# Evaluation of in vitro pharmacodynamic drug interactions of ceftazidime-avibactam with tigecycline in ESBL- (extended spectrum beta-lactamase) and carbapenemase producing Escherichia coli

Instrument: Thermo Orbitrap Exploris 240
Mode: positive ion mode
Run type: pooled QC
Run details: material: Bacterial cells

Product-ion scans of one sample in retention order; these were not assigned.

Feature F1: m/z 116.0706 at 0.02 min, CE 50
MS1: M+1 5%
70.065 (100)
116.071 (20)

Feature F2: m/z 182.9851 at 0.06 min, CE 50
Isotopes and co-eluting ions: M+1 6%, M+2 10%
44.049 (47)
56.942 (94)
70.065 (100)
72.080 (56)
84.045 (53)
86.096 (44)
87.929 (41)
97.969 (49)
113.964 (100)

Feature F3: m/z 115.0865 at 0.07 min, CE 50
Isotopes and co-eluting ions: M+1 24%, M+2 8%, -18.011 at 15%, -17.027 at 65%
70.065 (100)
115.087 (7)

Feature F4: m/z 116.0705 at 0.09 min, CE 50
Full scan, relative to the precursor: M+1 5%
70.065 (100)
116.071 (21)

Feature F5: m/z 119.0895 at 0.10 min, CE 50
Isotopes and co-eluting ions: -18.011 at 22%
73.084 (100)
74.060 (37)
86.050 (28)
91.054 (50)

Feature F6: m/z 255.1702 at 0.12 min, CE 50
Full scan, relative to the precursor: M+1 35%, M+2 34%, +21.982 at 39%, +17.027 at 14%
70.065 (100)
86.097 (97)
146.022 (42)
148.058 (45)
255.171 (60)

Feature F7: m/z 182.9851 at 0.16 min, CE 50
70.065 (67)
72.081 (68)
84.044 (74)
84.081 (63)
113.964 (100)

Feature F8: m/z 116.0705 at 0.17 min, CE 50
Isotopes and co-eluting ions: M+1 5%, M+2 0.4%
70.065 (100)
116.070 (22)

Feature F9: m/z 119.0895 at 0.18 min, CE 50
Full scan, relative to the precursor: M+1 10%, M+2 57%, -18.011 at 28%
47.343 (33)
61.511 (32)
64.535 (29)
66.128 (28)
72.081 (34)
73.084 (100)
74.060 (31)

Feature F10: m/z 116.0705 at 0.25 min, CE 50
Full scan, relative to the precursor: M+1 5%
70.065 (100)
116.071 (22)

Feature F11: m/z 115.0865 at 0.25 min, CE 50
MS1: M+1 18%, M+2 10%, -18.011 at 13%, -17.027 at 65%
70.065 (100)
97.076 (5)
115.087 (9)

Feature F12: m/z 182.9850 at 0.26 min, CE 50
70.065 (100)
72.081 (100)
84.044 (62)
113.963 (70)

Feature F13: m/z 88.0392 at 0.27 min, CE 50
42.034 (100)
43.018 (17)
43.054 (25)
46.065 (51)
88.039 (46)

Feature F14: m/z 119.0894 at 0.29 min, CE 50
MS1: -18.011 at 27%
48.924 (26)
50.027 (28)
54.259 (26)
61.734 (24)
64.487 (28)
73.084 (100)
76.605 (27)

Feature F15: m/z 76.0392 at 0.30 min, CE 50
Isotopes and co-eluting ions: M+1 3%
52.710 (28)
76.039 (100)

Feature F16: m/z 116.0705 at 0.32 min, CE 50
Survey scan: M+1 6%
70.065 (100)
116.071 (22)

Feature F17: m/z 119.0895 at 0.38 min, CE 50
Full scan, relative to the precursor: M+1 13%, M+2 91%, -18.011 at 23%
40.364 (30)
42.801 (26)
53.972 (30)
59.695 (29)
62.465 (29)
72.081 (31)
73.084 (100)

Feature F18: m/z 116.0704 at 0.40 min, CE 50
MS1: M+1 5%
70.065 (100)
116.071 (22)

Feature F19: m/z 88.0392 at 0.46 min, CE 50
42.034 (100)
43.054 (40)
46.065 (67)
54.958 (21)
88.039 (59)

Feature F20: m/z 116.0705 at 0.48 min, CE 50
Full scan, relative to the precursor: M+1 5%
70.065 (100)
116.071 (22)

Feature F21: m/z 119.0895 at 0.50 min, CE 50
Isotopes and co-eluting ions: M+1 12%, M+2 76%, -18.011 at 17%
47.058 (28)
56.057 (47)
72.081 (45)
73.084 (100)

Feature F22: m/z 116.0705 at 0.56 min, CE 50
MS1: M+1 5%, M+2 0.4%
70.065 (100)
116.071 (22)

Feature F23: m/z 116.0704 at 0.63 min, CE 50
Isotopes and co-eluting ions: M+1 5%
70.065 (100)
116.071 (23)

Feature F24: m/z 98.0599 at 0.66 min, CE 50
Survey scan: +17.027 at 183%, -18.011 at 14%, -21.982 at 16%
70.065 (100)
98.060 (26)

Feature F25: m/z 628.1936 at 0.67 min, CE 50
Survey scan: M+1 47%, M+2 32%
73.047 (100)
91.057 (28)
114.073 (15)
149.045 (15)
209.011 (9)
223.064 (23)
225.043 (58)
227.021 (5)
265.019 (4)
266.999 (16)
268.978 (19)
281.051 (17)
283.030 (11)
285.010 (53)
299.061 (30)
341.017 (5)
355.070 (45)
359.028 (13)

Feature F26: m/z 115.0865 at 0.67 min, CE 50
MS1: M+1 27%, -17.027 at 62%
70.065 (100)
115.087 (8)

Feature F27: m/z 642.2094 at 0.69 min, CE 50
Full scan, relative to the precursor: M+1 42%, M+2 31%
73.047 (100)
91.057 (18)
114.073 (13)
149.045 (8)
209.012 (7)
223.063 (22)
225.043 (26)
237.080 (39)
265.020 (5)
266.998 (17)
268.979 (12)
281.049 (17)
283.031 (9)
285.009 (45)
299.061 (24)
341.019 (6)
355.070 (30)
359.030 (13)

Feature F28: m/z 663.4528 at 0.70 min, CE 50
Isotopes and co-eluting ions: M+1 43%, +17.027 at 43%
91.054 (5)
147.117 (5)
251.047 (14)
327.078 (67)
383.141 (36)
439.203 (49)
495.265 (100)
551.328 (20)

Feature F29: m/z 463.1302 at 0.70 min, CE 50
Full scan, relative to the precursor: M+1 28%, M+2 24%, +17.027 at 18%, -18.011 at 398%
73.047 (100)
116.974 (59)
221.234 (60)
339.088 (60)

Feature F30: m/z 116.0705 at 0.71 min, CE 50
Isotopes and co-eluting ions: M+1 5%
70.065 (100)
116.071 (20)

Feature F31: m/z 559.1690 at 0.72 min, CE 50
73.047 (100)
89.060 (95)
286.190 (72)

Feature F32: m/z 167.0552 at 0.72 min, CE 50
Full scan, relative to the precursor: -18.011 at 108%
104.058 (17)
120.081 (13)
121.084 (100)
122.059 (7)

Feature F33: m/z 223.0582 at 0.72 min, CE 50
73.047 (19)
91.057 (7)
191.001 (14)
207.032 (20)
209.012 (100)

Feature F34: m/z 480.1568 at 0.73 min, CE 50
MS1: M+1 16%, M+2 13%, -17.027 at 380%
57.070 (41)
79.973 (32)
89.060 (100)
158.104 (30)

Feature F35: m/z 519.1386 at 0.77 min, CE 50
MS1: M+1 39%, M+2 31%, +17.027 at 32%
73.047 (100)
91.057 (21)
114.074 (11)
147.066 (5)
149.045 (55)
167.055 (16)
221.084 (5)
225.043 (12)
248.989 (5)
265.020 (9)
266.999 (16)
281.051 (24)
283.030 (16)
299.061 (49)
326.964 (10)
344.977 (26)

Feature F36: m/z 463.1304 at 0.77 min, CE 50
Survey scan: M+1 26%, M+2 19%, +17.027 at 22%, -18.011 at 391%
53.386 (6)
71.697 (6)
73.047 (9)
177.751 (5)
225.041 (6)
228.423 (100)
251.674 (6)
364.348 (5)

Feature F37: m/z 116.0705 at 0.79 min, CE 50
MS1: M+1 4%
70.065 (100)
116.070 (22)

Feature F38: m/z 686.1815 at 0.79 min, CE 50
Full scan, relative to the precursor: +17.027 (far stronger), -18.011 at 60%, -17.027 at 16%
73.047 (100)
91.057 (19)
114.073 (8)
149.045 (11)
207.033 (12)
209.012 (9)
223.063 (12)
225.043 (56)
265.021 (7)
267.000 (18)
268.977 (11)
281.051 (25)
283.030 (12)
285.010 (36)
299.062 (33)
341.017 (5)
355.070 (32)
359.028 (10)

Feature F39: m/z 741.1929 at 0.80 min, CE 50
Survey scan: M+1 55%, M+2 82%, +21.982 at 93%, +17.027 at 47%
91.057 (38)
114.073 (19)
149.045 (100)
167.055 (24)
209.012 (12)
221.084 (19)
225.043 (38)
239.096 (12)
266.999 (27)
268.978 (12)
281.051 (45)
283.030 (17)
285.009 (16)
299.061 (71)
326.962 (13)
341.019 (14)
344.976 (38)
359.028 (34)

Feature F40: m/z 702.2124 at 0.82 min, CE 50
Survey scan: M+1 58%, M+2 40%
91.057 (45)
114.073 (22)
149.045 (38)
167.056 (11)
209.012 (17)
223.064 (30)
225.043 (100)
265.020 (12)
266.999 (35)
268.978 (33)
281.051 (44)
283.030 (16)
285.010 (91)
299.061 (60)
324.986 (13)
341.019 (23)
355.070 (70)
359.028 (42)

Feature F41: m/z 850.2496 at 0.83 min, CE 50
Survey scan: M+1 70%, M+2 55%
91.057 (28)
114.073 (25)
149.045 (39)
167.055 (12)
209.011 (17)
223.063 (21)
225.043 (76)
265.020 (10)
266.999 (31)
268.978 (44)
281.051 (38)
283.031 (22)
285.010 (100)
299.062 (48)
324.987 (10)
341.018 (22)
355.070 (78)
359.029 (44)

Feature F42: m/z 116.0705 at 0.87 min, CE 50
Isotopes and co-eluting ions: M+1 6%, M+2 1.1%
70.065 (100)
116.071 (21)

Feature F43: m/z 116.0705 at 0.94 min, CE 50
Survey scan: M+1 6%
70.065 (100)
116.071 (19)

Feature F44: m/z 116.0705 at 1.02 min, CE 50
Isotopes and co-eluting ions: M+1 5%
70.065 (100)
116.070 (20)

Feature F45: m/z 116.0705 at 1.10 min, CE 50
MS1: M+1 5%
70.065 (100)
116.071 (21)

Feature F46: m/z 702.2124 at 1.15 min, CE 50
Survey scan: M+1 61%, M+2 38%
87.939 (11)
91.057 (35)
114.073 (13)
117.985 (11)
149.045 (45)
207.033 (18)
223.064 (27)
225.043 (100)
242.922 (12)
267.000 (29)
268.979 (33)
281.053 (33)
285.010 (65)
299.062 (40)
341.020 (31)
355.070 (56)
359.029 (44)
691.387 (13)

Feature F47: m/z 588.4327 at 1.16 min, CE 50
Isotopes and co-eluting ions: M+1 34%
70.065 (34)
86.097 (100)
93.904 (25)
479.695 (27)

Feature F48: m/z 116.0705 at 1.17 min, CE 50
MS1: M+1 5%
70.065 (100)
116.071 (21)

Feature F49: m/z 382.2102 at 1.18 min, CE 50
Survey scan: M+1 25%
70.065 (58)
110.071 (100)
254.765 (45)
308.836 (47)

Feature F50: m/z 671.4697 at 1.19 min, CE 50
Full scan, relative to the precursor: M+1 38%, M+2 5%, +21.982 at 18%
72.081 (49)
86.097 (100)
169.133 (90)
183.150 (79)
185.166 (28)
197.129 (57)
327.207 (31)
446.456 (29)

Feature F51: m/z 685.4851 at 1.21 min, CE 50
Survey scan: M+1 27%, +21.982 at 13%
73.047 (53)
86.097 (65)
183.149 (100)
211.143 (59)
302.772 (41)

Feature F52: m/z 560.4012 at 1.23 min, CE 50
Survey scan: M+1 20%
69.012 (76)
72.081 (100)
86.097 (92)
182.210 (77)
228.784 (81)
346.348 (87)
382.748 (94)

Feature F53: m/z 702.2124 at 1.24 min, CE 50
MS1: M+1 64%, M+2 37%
91.057 (38)
149.045 (33)
223.065 (31)
225.043 (80)
265.020 (32)
267.000 (51)
268.978 (38)
281.050 (49)
283.031 (36)
285.009 (100)
299.062 (66)
341.023 (30)
355.069 (99)
359.031 (57)
454.337 (24)
462.887 (28)
526.684 (21)
563.350 (25)

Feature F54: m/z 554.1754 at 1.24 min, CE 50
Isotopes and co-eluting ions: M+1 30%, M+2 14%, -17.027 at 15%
70.065 (100)
111.855 (25)
367.266 (25)
475.078 (32)

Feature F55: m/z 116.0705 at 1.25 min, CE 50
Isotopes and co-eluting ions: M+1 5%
70.065 (100)
116.071 (21)

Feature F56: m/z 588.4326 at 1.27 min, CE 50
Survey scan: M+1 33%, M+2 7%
67.798 (21)
67.837 (20)
86.096 (37)
113.805 (20)
162.728 (21)
168.892 (21)
169.258 (19)
228.405 (100)
228.436 (37)

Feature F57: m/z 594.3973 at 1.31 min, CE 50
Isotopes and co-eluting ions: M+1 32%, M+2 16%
62.762 (28)
73.047 (34)
146.935 (31)
228.334 (40)
228.400 (100)
228.449 (90)
419.345 (27)

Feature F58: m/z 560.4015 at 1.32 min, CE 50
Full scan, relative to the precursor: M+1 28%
233.090 (92)
259.719 (100)
304.029 (83)
387.711 (96)

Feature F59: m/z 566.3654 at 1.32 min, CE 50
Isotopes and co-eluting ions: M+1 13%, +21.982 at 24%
65.891 (8)
87.272 (8)
121.451 (6)
138.499 (7)
183.699 (9)
228.397 (37)
228.429 (100)
355.595 (8)
392.250 (8)
415.160 (7)
438.588 (7)

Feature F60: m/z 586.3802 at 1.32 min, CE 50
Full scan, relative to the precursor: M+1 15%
80.614 (19)
86.096 (100)
93.506 (19)
95.348 (22)
187.675 (17)
228.393 (63)
228.446 (66)
228.505 (19)
228.648 (21)
513.200 (30)

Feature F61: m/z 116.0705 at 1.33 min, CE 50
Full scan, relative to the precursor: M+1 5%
70.065 (100)
116.070 (22)

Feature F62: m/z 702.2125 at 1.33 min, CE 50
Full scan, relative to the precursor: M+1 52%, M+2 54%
78.899 (20)
91.058 (29)
209.011 (27)
225.043 (100)
267.001 (49)
268.977 (27)
281.051 (49)
285.009 (88)
285.294 (23)
299.062 (59)
355.072 (66)

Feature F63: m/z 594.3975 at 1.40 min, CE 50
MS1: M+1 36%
112.838 (17)
190.743 (18)
228.410 (100)
463.676 (16)

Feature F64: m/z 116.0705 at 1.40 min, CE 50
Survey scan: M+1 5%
70.065 (100)
116.071 (21)

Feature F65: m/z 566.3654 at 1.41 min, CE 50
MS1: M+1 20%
75.145 (32)
109.400 (35)
152.920 (34)
167.353 (35)
187.368 (37)
228.400 (62)
228.427 (100)
283.283 (39)

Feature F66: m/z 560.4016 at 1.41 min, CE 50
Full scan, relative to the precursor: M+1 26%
78.410 (8)
103.709 (8)
181.916 (9)
228.417 (100)
286.430 (10)
447.869 (10)
449.765 (9)

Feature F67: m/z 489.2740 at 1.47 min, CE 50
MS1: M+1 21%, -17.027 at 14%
70.065 (100)
72.081 (31)
86.097 (57)
149.926 (28)
316.678 (27)

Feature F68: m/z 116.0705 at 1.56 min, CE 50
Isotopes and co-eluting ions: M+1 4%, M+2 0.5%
70.065 (100)
116.071 (23)

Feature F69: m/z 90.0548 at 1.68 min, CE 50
44.049 (100)
90.055 (5)

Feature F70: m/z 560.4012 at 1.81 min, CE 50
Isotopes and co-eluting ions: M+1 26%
70.065 (91)
72.081 (100)
86.096 (59)
95.081 (39)
163.213 (38)
167.173 (38)

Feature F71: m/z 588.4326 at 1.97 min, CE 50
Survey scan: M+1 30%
70.065 (100)
72.081 (50)
86.096 (97)
242.796 (38)
274.838 (44)

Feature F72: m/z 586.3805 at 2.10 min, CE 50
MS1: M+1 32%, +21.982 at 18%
70.065 (43)
86.097 (100)
308.072 (29)
513.194 (30)

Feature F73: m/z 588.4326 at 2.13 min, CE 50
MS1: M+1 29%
70.065 (32)
86.096 (100)
304.705 (13)
531.834 (17)

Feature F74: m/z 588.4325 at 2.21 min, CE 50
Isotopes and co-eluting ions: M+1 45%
70.065 (93)
72.081 (53)
86.096 (100)
127.891 (38)
319.787 (47)
